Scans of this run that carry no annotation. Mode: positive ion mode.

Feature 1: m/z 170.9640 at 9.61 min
115.9671=999
133.9764=786
152.9514=779
134.9419=645
124.9742=631
142.9863=581
145.9874=446
131.0049=432
79.1121=411
165.0063=397
111.8602=390
118.0202=376
169.1106=369
152.0045=347
128.9871=333
136.9447=333
145.9514=333
133.9963=305
169.0899=305
143.9834=298
160.0707=298
116.9368=290
170.9615=290
127.0299=276
130.0065=262
135.9414=262
157.0910=255
96.9957=248

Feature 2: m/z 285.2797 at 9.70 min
251.9039=999
191.9382=681
285.2818=627
212.9432=599
224.0496=554
250.9121=518
211.0614=500
262.9817=490
115.9704=481
204.1483=481
269.9169=472
109.0657=463
148.0773=463
260.9110=463
283.1197=463
244.9329=454
122.0656=445
256.0437=445
264.9022=445
242.9044=436
258.0042=427
267.1416=427
221.1245=418
112.0871=409
145.1017=409
210.8721=409
263.0559=409
169.0299=400

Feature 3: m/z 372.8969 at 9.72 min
336.8785=999
354.8844=855
224.8784=553
320.0943=492
254.0217=484
275.7548=477
318.8810=462
328.8732=462
329.8836=462
351.9085=454
276.0488=424
342.3653=409
329.3854=394
317.6833=386
97.0485=363
317.8995=363
351.3753=363
193.0810=356
227.0244=348
304.8895=348
146.0858=340
243.0879=340
248.9983=340
285.0106=340
324.9114=340
339.2122=340
339.3880=340
256.0126=333

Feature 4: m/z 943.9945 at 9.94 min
943.9999=999
806.0266=382
851.6588=317
867.0999=300
612.9417=284
899.4357=284
893.7080=276
281.9398=244
864.6600=244
660.1564=211
763.6221=211
218.0278=162
586.9692=162
693.0754=130
358.7554=49
679.7806=49
798.4516=49

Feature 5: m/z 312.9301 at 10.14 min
276.9082=999
294.9183=964
277.9079=508
242.9070=485
296.9105=473
311.1339=456
234.1075=415
225.1140=362
60.0912=356
195.1337=350
294.0610=327
198.0332=321
249.0893=321
263.0082=315
268.0661=315
190.0345=304
286.8943=304
167.0533=298
266.9929=292
288.9314=292
259.0440=286
290.8883=286
192.0242=275
241.7443=269
260.8902=269
309.9062=269
311.1218=269
235.1156=263

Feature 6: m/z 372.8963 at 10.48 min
354.8855=999
279.9175=500
336.8695=500
361.1064=492
249.0776=416
209.0560=409
248.9730=386
356.0871=371
268.9229=363
316.8791=363
198.0946=356
251.9026=356
276.9579=356
279.0133=356
327.1264=356
318.8605=348
338.9044=333
355.8922=333
299.8991=318
147.1161=310
155.0786=310
223.0452=310
253.1349=310
296.0898=310
320.8559=303
328.8874=303
356.8846=303
240.9688=295

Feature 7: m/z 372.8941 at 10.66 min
354.8841=999
372.8963=460
355.8859=410
326.9894=359
353.9400=348
303.9245=342
270.9186=320
368.7675=320
314.1310=303
302.3770=298
329.8867=298
329.9950=298
346.8591=298
366.8760=292
357.9089=286
311.0654=281
326.8708=281
295.9492=275
324.9431=275
336.8745=275
339.8674=275
278.0208=270
311.8690=270
171.0239=264
182.0098=264
302.8612=264
182.9957=258
321.3936=258

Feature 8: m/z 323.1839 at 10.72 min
264.1331=999
321.0627=810
312.0542=711
276.9116=693
176.0704=594
200.9567=594
127.0866=549
252.9041=522
260.9098=522
152.0258=513
288.9110=513
150.0542=495
314.1102=495
178.9514=486
189.0352=468
246.0513=468
111.1210=459
139.9439=459
239.1604=459
265.0501=459
319.9341=459
320.9628=459
173.9332=450
263.0791=441
280.9031=441
224.0412=432
229.0451=432
153.0130=414

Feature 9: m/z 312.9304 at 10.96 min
294.9154=999
258.8878=693
312.9308=607
276.9068=505
215.8931=403
260.8915=397
229.0269=392
273.9283=358
290.9084=340
296.0931=340
298.8985=340
197.9658=335
224.8931=335
261.9128=329
189.0816=324
245.8828=324
256.9964=324
214.9388=318
226.9314=312
295.9440=307
171.0812=301
204.9194=295
279.0166=295
308.9265=295
206.1024=284
294.9992=284
251.8994=278
226.0276=272

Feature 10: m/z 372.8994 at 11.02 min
354.8884=999
355.8831=475
249.9091=470
356.8954=470
372.8973=451
361.7266=445
336.8721=427
316.9502=409
342.0453=361
239.0191=355
271.0598=355
283.9777=349
338.8740=349
296.8809=325
335.9242=325
297.1207=319
327.1158=319
341.0421=313
351.9645=313
162.9565=307
346.6613=307
201.9870=301
338.0779=301
364.4053=301
357.7967=289
317.0528=283
256.0222=277
229.0814=271

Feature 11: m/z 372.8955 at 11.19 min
354.8852=999
336.8672=772
372.8992=723
355.8729=558
356.8848=558
318.8600=496
337.8673=469
339.8761=448
346.8847=427
352.8739=413
215.1019=400
198.9601=386
371.1617=386
331.2351=372
338.3551=372
362.3653=372
148.0145=365
287.9077=358
357.8976=358
183.0199=338
274.9789=338
335.1150=331
332.4050=324
338.8900=324
364.4160=324
234.9048=317
336.4157=317
252.0065=303

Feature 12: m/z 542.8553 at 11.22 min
464.8720=999
447.8561=706
480.5212=577
486.0991=560
439.6505=542
510.0026=542
386.9638=508
292.0828=474
429.8661=448
446.0652=448
46.9620=439
453.1019=431
507.4812=431
330.1251=422
384.0708=422
251.9939=413
368.8853=405
428.9142=405
504.7935=396
366.9904=388
402.1736=379
450.2958=379
356.9992=370
332.8657=362
446.8576=353
492.7680=353
61.9534=336
428.8401=336

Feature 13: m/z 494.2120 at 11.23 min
494.2075=999
284.1451=550
333.8572=503
404.3982=472
232.9466=465
341.8686=465
367.8674=465
271.0924=449
275.0353=441
378.8683=426
437.7061=426
446.8010=426
114.0685=403
173.0820=403
270.2026=403
342.8178=403
397.4348=395
415.1288=395
360.8760=387
127.0858=372
293.0729=372
475.8215=372
273.9844=364
420.0699=364
367.6920=349
450.8341=349
453.7883=349
101.0756=341

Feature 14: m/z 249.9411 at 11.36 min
234.9491=999
198.9263=319
214.9416=295
163.9578=254
216.9450=223
136.0607=186
228.0499=167
179.0523=160
200.9452=152
191.9357=135
138.9669=133
211.9060=133
212.8913=131
226.9072=123
227.0480=121
209.0415=119
213.9225=119
150.0560=116
174.9862=116
131.0546=114
160.0025=111
221.0539=111
229.8671=111
134.9344=109
183.0602=106
192.0845=106
225.0987=106
137.0701=104

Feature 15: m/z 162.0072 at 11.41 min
133.9802=999
160.1360=658
142.9842=557
134.9443=523
106.9609=504
115.9704=360
97.9590=293
93.0072=269
124.9728=259
101.9471=245
110.0338=245
130.0687=240
106.9733=235
99.0172=226
154.0182=226
146.9764=221
118.9881=211
153.9541=211
117.9599=197
126.9737=197
129.0005=187
133.0037=178
133.0748=163
135.9018=144
114.1259=120
110.9828=82
138.1129=67

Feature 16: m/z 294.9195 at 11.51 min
258.8999=999
228.0021=521
178.9807=487
264.9563=487
251.0009=478
210.1010=469
261.8968=469
220.0265=460
248.9312=443
177.9129=434
209.9829=434
215.9449=426
184.0411=408
131.0229=391
199.0502=391
159.0909=382
224.0323=374
187.0189=365
257.9250=365
270.9157=365
185.9070=356
213.0134=356
247.0348=356
290.0139=356
168.9217=348
208.1285=348
214.9095=348
245.2006=348

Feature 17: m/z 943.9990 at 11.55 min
944.0031=999
786.1730=226
802.6386=203
873.6891=198
926.8721=193
360.0942=189
348.1211=174
771.9429=170
886.9753=170
626.8042=165
875.2003=141
753.6884=122
886.2589=108
297.2609=99
812.9525=85
834.7540=28

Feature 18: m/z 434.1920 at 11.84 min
434.1869=999
127.0820=724
169.0980=492
112.0381=305
257.1958=252
112.0810=248
215.0817=236
336.0624=236
138.0567=233
201.0688=233
390.2332=221
416.0488=221
119.8397=217
313.6838=217
402.4490=217
272.1410=214
291.8860=214
305.1150=214
393.9105=214
406.4279=214
301.0786=210
141.1036=206
253.0589=206
270.9188=206
237.0512=202
414.8464=202
103.0301=198
228.1011=198

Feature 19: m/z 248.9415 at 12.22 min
212.9191=999
170.0219=556
227.9241=487
139.0117=469
223.9460=469
227.9451=469
217.0138=460
226.9735=460
155.9218=434
203.9018=426
216.9230=426
229.0362=426
53.9187=417
199.9265=417
201.9135=417
207.0972=408
230.0937=400
230.8936=400
192.9456=391
234.0223=391
136.0572=374
143.9738=365
168.9218=365
222.9325=365
127.0410=356
198.9268=356
234.9435=356
203.0424=348

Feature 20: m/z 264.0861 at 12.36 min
234.9456=999
244.9329=686
226.0603=425
252.9226=418
108.9641=410
196.0650=410
251.9212=410
198.9275=403
222.9409=395
261.8288=373
220.0910=365
214.9327=358
226.9279=358
220.9621=350
174.0431=343
194.9084=343
216.9388=336
223.9188=328
238.8864=328
229.9032=320
230.9747=306
212.9115=298
199.9541=291
246.0353=291
248.9727=291
119.0138=276
130.0254=276
228.8853=276

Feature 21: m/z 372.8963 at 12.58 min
356.8845=999
354.8847=966
267.0677=508
320.8741=491
350.8613=491
336.8741=458
347.8583=433
337.9501=416
332.1666=391
355.8905=391
318.8825=383
357.8909=383
344.1559=375
162.0491=366
370.2323=366
372.8934=366
320.8420=358
371.0668=358
232.0100=350
312.0453=350
328.9888=350
329.8513=350
342.2551=350
201.0471=341
230.9361=341
346.8577=316
170.1517=308
275.1378=308

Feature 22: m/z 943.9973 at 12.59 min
943.9925=999
895.0791=349
877.2269=309
792.3979=301
725.7477=285
814.6389=270
855.8859=262
778.6050=198
940.7218=174
207.8822=48

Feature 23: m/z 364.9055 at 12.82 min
364.9100=999
300.8809=911
175.9319=779
282.8828=779
281.0197=764
188.1150=749
269.0142=749
341.9642=749
250.9473=735
317.8994=720
286.9069=705
299.1840=691
343.4255=691
339.2010=661
337.8656=646
354.9249=646
362.2030=646
147.0390=632
244.0343=632
271.9213=632
212.9960=617
318.8680=602
270.9026=588
352.9759=588
340.9868=573
109.1075=543
220.0088=543
278.9071=543

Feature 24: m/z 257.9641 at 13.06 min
124.9764=999
234.9469=692
252.9423=692
216.9194=675
133.9791=546
235.7534=546
196.0655=529
181.1635=521
256.2642=521
209.9842=512
237.9585=504
198.9261=495
194.9077=487
172.9697=470
221.9303=470
200.9269=461
219.1104=461
161.0458=435
182.9773=435
170.0168=427
211.0737=427
223.9432=427
235.9397=427
212.1033=418
163.9633=401
221.9540=401
248.9451=401
145.0303=393

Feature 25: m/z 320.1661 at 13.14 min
308.9167=999
237.0681=627
263.1246=590
286.9545=545
181.0539=509
271.0044=509
201.1431=481
250.9068=472
184.9353=463
318.1190=463
237.8709=445
276.0788=445
301.8663=445
264.9307=436
277.1536=436
316.8938=427
282.8699=418
126.0524=409
297.8995=409
168.0805=400
256.9459=400
259.0635=400
261.1544=400
186.9254=390
230.9815=390
304.9037=381
218.0786=372
276.0193=372

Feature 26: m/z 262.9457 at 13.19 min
244.9359=999
234.9539=634
208.9221=627
226.9198=496
170.9719=475
223.1074=427
198.9249=420
236.1164=420
247.1377=400
139.0021=372
237.0767=372
246.9395=372
175.0229=344
261.1055=344
249.1548=338
197.0436=324
200.9283=324
230.9296=324
219.9433=317
169.0146=310
174.0353=310
96.9955=303
152.9489=303
209.9308=303
240.9470=303
181.0802=296
100.9956=282
116.0713=282

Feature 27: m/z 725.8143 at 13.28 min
725.8165=999
199.1087=933
660.2993=892
185.0865=685
475.2062=586
629.3212=561
107.9021=520
329.1508=512
558.2526=495
631.7378=471
606.6678=462
649.1130=462
115.0454=446
623.1758=446
712.1777=429
144.0739=413
217.1162=413
200.0562=405
343.0609=405
606.2418=405
660.7737=396
201.0526=388
477.2061=388
652.7454=388
605.2337=371
372.0860=363
472.1894=355
524.0187=355

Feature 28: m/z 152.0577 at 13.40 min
134.9401=999
152.0547=778
138.0143=619
116.9280=566
113.1125=539
110.0919=530
121.0440=469
128.0269=460
134.0879=442
135.0336=433
135.0590=433
143.0110=416
108.0423=398
120.0572=398
131.0954=398
146.0757=389
133.9797=362
145.0753=318
147.0820=310
110.9720=300
122.0677=283
150.0071=256

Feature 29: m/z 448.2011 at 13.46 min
241.1169=999
156.0756=731
173.1630=731
312.1362=666
429.1452=593
302.1180=569
135.0847=536
169.0793=536
155.0415=528
382.1913=520
398.4620=512
235.1306=503
354.1199=503
101.0596=495
346.1799=495
439.8593=495
443.7253=495
167.0429=487
388.0963=487
435.4873=487
239.0158=479
359.0876=479
364.2228=479
166.0499=471
298.1290=471
366.1302=471
121.0311=463
290.0476=463

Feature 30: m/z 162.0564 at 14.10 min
162.0533=999
148.0338=413
131.9963=406
142.0805=406
116.0531=386
124.0818=386
121.0244=380
124.9761=366
144.0478=346
91.9077=333
138.0565=333
142.9707=333
111.9861=326
118.0634=326
128.0715=326
129.0409=320
110.9972=306
137.0747=280
100.0722=273
100.0903=273
134.0534=273
107.0485=266
146.0710=266
126.0543=260
150.0145=260
133.0745=253
145.9677=253
136.9955=246

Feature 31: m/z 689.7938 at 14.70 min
213.1244=999
525.6403=637
687.2111=637
350.1722=612
423.0992=612
649.6044=594
680.2332=586
687.3306=568
282.0206=560
573.5876=551
675.6202=542
485.6525=534
288.9515=525
672.2185=525
675.5220=517
253.1223=500
627.7159=500
657.3866=500
329.1435=491
391.1765=491
148.0703=482
311.0902=482
584.2085=482
598.1758=482
247.1254=474
276.1213=474
389.6796=474
394.0961=474

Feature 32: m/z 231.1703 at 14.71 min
214.1454=999
114.0611=607
185.0350=584
216.1094=451
155.1281=444
162.1134=444
177.0202=444
139.0702=437
200.9425=437
116.0671=414
119.0139=414
180.0596=414
197.8428=407
114.0366=400
169.0173=400
199.0360=400
149.0737=392
202.0377=392
211.1225=392
212.0364=392
93.1300=385
174.0617=377
206.1167=377
112.0746=370
225.8932=370
155.1108=363
158.0793=363
158.0992=363

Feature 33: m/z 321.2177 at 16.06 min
321.2163=999
249.1646=567
319.1883=537
159.1261=529
194.0797=529
188.0715=522
160.0732=500
165.0638=470
192.0719=470
207.1315=470
132.0560=440
180.0691=425
138.0942=418
147.0559=418
205.0928=418
271.1362=418
317.8216=418
81.0820=410
148.0486=410
215.0819=410
296.1368=410
241.0615=403
256.1017=403
281.0399=403
164.1313=395
255.1511=395
241.9824=388
172.1155=380

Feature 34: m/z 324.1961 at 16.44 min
324.1947=999
292.1751=820
306.0777=589
269.1718=509
192.0722=503
192.0973=496
236.9788=496
322.1490=483
226.0814=463
250.7424=443
293.1769=430
173.0635=410
308.1685=410
120.0814=404
267.0965=404
251.0605=390
185.0430=384
292.6772=384
124.0377=377
137.0958=377
138.9670=377
163.0915=377
188.0822=377
209.0243=377
283.1752=377
300.6943=377
171.0136=370
241.0674=370

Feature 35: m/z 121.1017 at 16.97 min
121.1002=999
102.0093=531
107.0774=336

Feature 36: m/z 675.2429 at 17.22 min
141.0683=999
672.3478=799
566.1499=789
456.1637=689
222.0753=669
401.1767=659
673.3452=659
428.1493=649
673.1805=639
293.6929=609
520.7558=609
274.1162=599
506.5515=589
157.1258=579
303.1664=579
367.6807=579
673.2129=579
325.2018=569
467.2552=569
496.2177=569
211.0822=559
255.1374=559
333.1710=559
294.2295=549
347.2020=549
573.6975=549
197.0941=539
213.0918=539

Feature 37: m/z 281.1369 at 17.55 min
218.0400=999
262.0325=881
236.0477=783
281.1368=522
220.1644=496
93.0456=431
262.1786=431
247.1036=405
260.0714=405
257.1159=398
279.1227=398
248.9983=392
262.0628=392
275.1014=392
178.1226=379
212.0511=379
261.0641=379
262.1254=379
171.1256=366
201.1344=366
202.0202=366
256.9934=366
132.8272=359
236.1717=359
156.0261=352
278.7146=352
128.9780=346
190.0372=346

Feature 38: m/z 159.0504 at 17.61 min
116.9741=999
143.0247=776
127.0400=717
138.0437=705
130.0619=670
157.1008=670
145.0373=646
150.0415=646
126.0143=635
141.0469=635
106.9917=611
129.0549=599
128.0513=552
125.0185=540
134.0210=540
141.8391=517
156.0284=517
139.9016=494
146.0607=494
116.0692=458
129.0298=458
132.0902=458
140.0380=458
136.0548=447
115.0539=435
135.9351=411
119.9573=388
124.9807=376

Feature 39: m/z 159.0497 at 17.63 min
150.0392=999
159.0514=485
136.0424=384
128.0470=356
141.0389=356
119.0791=350
124.9741=344
143.0306=333
120.0009=316
156.9638=277
93.0015=271
140.8416=271
137.0401=260
128.0619=254
139.0094=243
105.0278=237
129.0570=237
118.0377=226
61.9880=220
133.9778=215
134.9462=215
116.9686=209
140.0028=209
88.9751=203
106.9562=192
128.9825=181
105.0584=164
120.0793=85

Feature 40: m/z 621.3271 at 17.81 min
591.3165=999
466.2307=867
621.3244=702
602.2229=395
215.0843=380
373.1683=375
613.2957=370
497.2446=356
592.3202=346
619.2746=341
528.8674=322
295.0807=317
330.0887=312
489.1987=312
159.1082=307
469.0850=307
555.2394=307
277.1096=302
565.9593=297
585.5106=297
611.6872=297
229.1259=292
576.4666=292
586.2297=292
192.0678=288
344.1632=288
616.6445=288
240.0956=283

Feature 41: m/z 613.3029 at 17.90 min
613.3016=999
365.1452=682
137.0634=677
610.3170=677
332.6924=620
321.1602=546
611.3604=534
611.3010=502
611.1862=453
335.1668=434
180.0999=403
345.6774=397
600.2161=397
554.7493=385
598.7360=379
395.2343=372
432.2284=372
517.0917=372
528.2108=372
380.1150=366
391.1810=366
485.6882=366
537.0814=366
573.1456=366
256.1051=360
406.1640=360
480.6662=360
130.0847=354

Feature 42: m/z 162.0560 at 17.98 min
162.0534=999
144.0434=762
142.9422=458
84.0995=427
133.9844=427
149.0371=427
106.9642=412
142.9788=412
140.0637=404
129.0342=366
48.0405=359
139.0278=359
119.0507=343
128.0513=313
122.0261=290
149.0929=290
143.9615=267

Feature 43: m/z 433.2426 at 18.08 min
431.1930=999
376.1244=984
413.1705=941
185.1298=912
320.0908=884
94.9173=869
160.0631=869
196.0431=869
287.1169=854
338.0486=854
212.1756=840
175.1285=825
396.4683=825
410.6805=825
172.0972=811
188.0779=811
393.4334=811
174.0303=796
253.1889=796
228.0292=782
269.1644=782
305.1604=782
362.3432=768
431.2651=768
223.0900=753
251.0577=753
123.0444=738
395.1470=738

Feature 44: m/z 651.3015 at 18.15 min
337.1164=999
166.0813=777
338.1171=731
620.2662=712
481.6945=638
381.0607=601
389.0633=546
253.0462=537
431.2153=537
270.1730=527
649.4063=527
278.1104=518
509.1319=518
537.0020=509
350.1347=490
450.1932=481
497.0988=481
518.1493=481
212.0218=472
285.0807=472
377.1234=472
380.2692=472
414.1891=472
619.2985=472
149.0591=462
237.1135=462
295.1630=462
648.8186=462

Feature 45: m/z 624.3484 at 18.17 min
591.3304=999
373.1626=485
466.2259=449
592.3052=327
467.2346=302
120.0006=244
609.2407=244
468.2575=234
133.0837=230
577.3168=230
208.1281=226
240.1264=216
604.2155=216
171.1877=208
378.1779=208
414.0875=208
619.2891=205
273.0762=198
389.0119=198
591.1796=198
465.6909=194
556.6459=194
343.1473=190
424.3018=190
608.5243=190
192.0844=187
344.2795=187
443.3100=187

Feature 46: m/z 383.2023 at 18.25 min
383.2045=999
381.2071=901
218.0494=682
381.1409=601
170.9257=569
305.1115=552
316.6923=487
257.0162=479
291.9750=471
344.2522=463
345.1308=463
363.1846=463
244.8369=455
234.1261=447
253.0722=447
256.0321=447
193.0564=439
244.0990=439
322.1615=439
367.1553=439
172.0610=430
313.1742=430
323.0663=430
329.1623=430
362.1508=430
179.0737=422
192.0686=422
207.9540=422

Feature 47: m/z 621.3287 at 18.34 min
464.2137=999
589.3002=560
432.1899=481
621.3324=475
574.8541=402
226.0811=396
493.0148=396
554.8318=390
600.7064=384
601.1938=384
520.3690=378
324.1978=372
289.1460=366
499.1599=366
260.2000=353
579.1768=353
179.1107=347
576.2853=347
593.6121=347
366.1830=341
430.2121=341
524.3364=341
352.1837=329
467.1338=329
211.1395=323
300.1473=317
330.1176=317
415.2334=317

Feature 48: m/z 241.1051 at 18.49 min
241.1036=999
173.0401=364
136.9469=340
221.0719=340
200.0923=330
162.1173=325
150.1147=310
221.1162=306
222.1493=306
121.0618=296
160.0454=296
222.1138=296
164.1363=291
180.0970=291
125.0608=281
130.9956=281
199.0838=281
154.9940=276
174.0427=271
181.0616=271
190.0481=267
201.0538=267
219.1190=267
133.0702=262
162.0768=257
209.1193=257
227.1712=257
156.0881=252

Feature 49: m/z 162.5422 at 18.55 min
124.9741=999
140.0593=623
133.9826=559
136.0433=550
142.9867=532
148.0535=522
121.0665=513
139.1266=504
151.0126=504
121.0400=486
128.0504=458
115.9616=440
142.0430=440
152.9565=412
92.0242=403
106.0635=403
147.0825=403
119.9661=394
144.0334=394
106.9623=385
145.9537=385
121.0240=376
140.0405=339
114.9985=330
93.0629=302
133.0656=238
139.1430=211
128.9848=174

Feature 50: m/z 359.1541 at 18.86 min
223.0241=999
341.1266=754
205.0280=745
303.0795=660
287.1190=610
253.1222=559
184.0775=550
325.2158=533
156.0767=525
154.0526=517
237.0401=517
115.9021=500
195.0419=483
208.0939=483
244.0870=466
286.1124=466
314.1312=466
357.2023=466
124.0820=457
274.0435=457
299.9066=457
151.0540=449
201.1257=449
221.0683=449
266.0577=449
270.1110=449
257.0793=440
260.9193=440

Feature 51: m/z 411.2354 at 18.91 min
411.2406=999
373.0591=604
327.1555=556
357.0262=524
339.0935=500
311.6660=475
337.1208=475
341.1634=467
137.0587=459
205.0160=459
292.1106=451
372.2666=451
288.1243=435
326.1176=435
177.0574=427
208.2348=427
235.0578=419
296.8672=419
351.1705=419
351.2115=419
165.1621=411
178.0502=411
275.1378=411
280.9734=411
350.9432=411
365.1155=411
399.7774=411
121.0991=403

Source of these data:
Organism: Mus musculus
MS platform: maXis
Material: feces
Dataset: Autism MIA mouse model 20140808
Keywords: proteomics
